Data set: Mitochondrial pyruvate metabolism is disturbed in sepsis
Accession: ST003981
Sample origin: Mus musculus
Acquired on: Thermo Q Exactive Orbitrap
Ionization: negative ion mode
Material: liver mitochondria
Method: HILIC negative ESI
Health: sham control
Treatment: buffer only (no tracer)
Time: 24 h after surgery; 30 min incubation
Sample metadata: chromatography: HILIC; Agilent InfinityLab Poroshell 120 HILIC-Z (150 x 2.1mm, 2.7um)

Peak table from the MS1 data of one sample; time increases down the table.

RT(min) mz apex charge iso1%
26.10 187.134 7.0e5 - -
26.10 383.289 6.0e5 - -
26.12 354.226 7.8e6 1 21
26.12 385.305 3.5e6 1 22
26.12 207.138 1.0e6 - -
26.12 99.009 8.3e5 - -
26.12 237.136 5.4e5 - -
26.16 368.315 5.8e5 - -
26.18 211.133 8.0e6 1 13
26.18 283.102 2.3e6 - -
26.20 255.178 4.5e5 - -
26.21 326.195 2.1e6 - -
26.22 239.066 1.6e6 - -
26.22 167.144 5.5e5 - -
26.22 365.243 1.9e6 - -
26.22 395.253 1.1e6 - -
26.23 383.253 4.8e6 1 21
26.23 264.159 6.4e5 - -
26.25 194.154 8.4e5 - -
26.25 267.215 7.7e5 - -
26.26 293.174 1.4e7 1 18
26.26 326.232 7.8e6 - -
26.27 323.232 2.9e6 - -
26.27 279.206 1.4e6 1 23
26.27 335.232 6.3e5 - -
26.27 384.201 4.6e5 - -
26.28 155.108 1.5e6 - -
26.28 236.105 1.2e6 - -
26.28 221.154 9.6e5 - -
26.28 296.131 5.6e5 - -
26.28 255.170 4.4e5 - -
26.30 224.128 3.5e6 - -
26.31 140.108 2.2e6 - -
26.31 324.235 5.7e5 - -
26.33 327.235 1.5e6 - -
26.33 547.327 6.5e5 - -
26.35 416.020 1.5e6 - -
26.35 309.169 1.2e6 - -
26.35 250.144 1.1e6 - -
26.35 239.164 6.7e5 - -
26.37 363.226 1.0e6 - -
26.38 113.024 2.1e6 - -
26.39 236.128 3.9e6 1 15
26.39 227.176 1.6e6 - -
26.39 183.186 1.6e6 - -
26.39 351.226 5.7e5 - -
26.39 225.132 4.7e5 - -
26.40 250.180 1.2e6 - -
26.40 315.191 7.8e5 - -
26.41 254.211 5.2e5 - -
26.43 251.175 4.3e5 - -
26.45 99.006 8.1e5 - -
26.45 195.139 9.6e5 - -
26.45 381.237 6.9e5 - -
26.45 296.221 5.5e5 - -
26.45 325.248 5.3e5 - -
26.46 344.261 1.2e6 - -
26.47 113.022 2.5e6 - -
26.47 334.200 4.5e5 - -
26.48 371.253 6.5e6 1 20
26.48 311.232 1.6e6 1 18
26.48 428.283 1.1e6 - -
26.48 368.151 9.2e5 - -
26.48 347.208 4.4e5 - -
26.48 396.310 4.3e5 - -
26.49 340.210 6.0e6 1 20
26.49 343.258 6.0e6 - -
26.49 239.128 3.9e6 1 15
26.49 306.169 1.9e6 - -
26.49 413.337 1.2e6 1 25
26.49 236.165 8.9e5 - -
26.49 388.316 6.3e5 - -
26.49 167.107 5.3e5 - -
26.49 319.214 4.5e5 - -
26.50 407.253 5.1e5 - -
26.51 316.166 5.5e5 - -
26.51 391.258 5.2e5 - -
26.51 399.248 4.9e5 - -
26.52 299.232 1.6e6 1 24
26.52 216.160 1.6e6 - -
26.52 439.353 9.7e5 - -
26.52 329.206 9.5e5 - -
26.52 379.331 7.8e5 - -
26.52 453.368 6.6e5 - -
26.52 240.196 5.7e5 - -
26.52 413.264 4.9e5 - -
26.52 309.181 4.4e5 - -
26.53 234.149 7.1e5 - -
26.53 313.248 7.0e5 - -
26.53 321.253 5.0e5 - -
26.54 199.145 6.8e6 1 11
26.54 328.211 4.5e6 1 17
26.54 427.280 4.4e6 - -
26.54 318.182 3.7e6 1 19
26.54 509.359 2.2e6 1 32
26.54 370.221 1.1e6 - -
26.54 253.167 8.0e5 - -
26.54 238.217 6.9e5 - -
26.54 298.161 5.2e5 - -
26.55 223.019 1.1e7 1 6
26.55 269.186 5.6e6 1 15
26.55 263.011 2.3e6 - -
26.55 308.146 1.5e6 - -
26.55 181.009 1.3e6 - -
26.55 209.004 9.3e5 - -
26.55 380.253 8.2e5 - -
26.55 238.180 8.0e5 - -
26.55 277.027 7.4e5 - -
26.55 251.050 7.1e5 - -
26.55 450.357 5.1e5 - -
26.55 259.180 4.8e5 - -
26.55 303.003 4.4e5 - -
26.56 100.933 1.3e7 - -
26.56 305.021 5.0e6 1 9
26.56 169.048 2.3e6 - -
26.56 387.024 1.2e6 - -
26.56 345.013 1.1e6 - -
26.56 185.043 8.4e5 - -
26.56 291.006 6.0e5 - -
26.56 183.027 4.7e5 - -
26.56 499.374 4.6e5 - -
26.56 496.338 4.5e5 - -
26.56 246.980 4.4e5 - -
26.56 390.149 4.4e5 - -
26.57 143.021 6.7e5 - -
26.57 251.152 4.4e5 - -
26.58 127.001 5.3e6 - -
26.58 142.020 3.1e6 - -
26.59 325.200 9.7e5 - -
26.59 256.227 7.2e5 - -
26.59 631.480 5.4e5 - -
26.59 141.014 4.8e5 - -
26.60 398.253 6.3e5 - -
26.61 698.541 1.1e6 - -
26.61 241.191 6.9e5 - -
26.61 636.459 6.2e5 - -
26.61 344.233 5.7e5 - -
26.62 702.516 7.7e5 - -
26.62 435.246 5.4e5 - -
26.63 276.159 8.5e6 - -
26.63 350.270 6.1e5 - -
26.63 576.421 5.9e5 - -
26.64 697.537 2.8e6 - -
26.64 169.012 6.7e5 - -
26.64 384.240 5.9e5 - -
26.65 316.247 1.4e6 - -
26.65 227.165 1.4e6 - -
26.65 328.222 1.0e6 - -
26.65 320.221 9.8e5 - -
26.66 277.162 1.5e6 - -
26.66 300.216 2.3e6 1 17
26.66 259.136 8.4e5 - -
26.66 356.242 7.2e5 - -
26.67 281.194 8.2e6 1 9
26.67 208.134 2.8e6 1 15
26.67 256.191 2.4e6 - -
26.67 575.417 1.4e6 - -
26.67 629.464 1.0e6 - -
26.68 349.266 6.0e6 - -
26.68 355.258 4.1e6 1 23
26.68 595.505 4.5e5 - -
26.69 306.206 5.2e6 1 18
26.69 267.215 8.2e5 - -
26.71 222.149 2.0e6 - -
26.71 480.216 6.9e5 - -
26.72 373.269 1.2e6 - -
26.75 358.221 2.5e6 1 19
26.76 409.269 1.0e6 - -
26.76 334.177 6.3e5 - -
26.76 394.292 5.2e5 - -
26.77 312.289 1.2e7 1 20
26.77 260.186 8.4e5 - -
26.77 352.211 5.6e5 - -
26.78 212.165 1.3e7 1 12
26.78 342.299 4.2e6 - -
26.78 356.205 2.3e6 - -
26.78 200.165 1.9e6 - -
26.78 213.149 6.5e5 - -
26.78 271.201 5.4e5 - -
26.79 128.108 2.4e6 - -
26.79 324.216 1.2e6 - -
26.80 266.211 4.7e6 - -
26.80 423.321 5.8e5 - -
26.80 373.232 4.9e5 - -
26.81 326.232 7.8e6 1 20
26.81 317.198 1.2e6 - -
26.81 366.227 6.6e5 - -
26.81 257.186 4.5e5 - -
26.82 281.222 1.2e7 1 17
26.82 295.237 1.3e6 - -
26.82 357.209 5.2e5 - -
26.83 224.165 7.4e6 1 14
26.83 313.212 1.8e6 1 19
26.84 299.204 1.1e6 - -
26.84 379.222 5.5e5 - -
26.85 115.076 1.5e6 - -
26.85 343.302 8.9e5 - -
26.85 380.242 5.8e5 - -
26.86 489.282 8.4e5 - -
26.86 302.188 6.4e5 - -
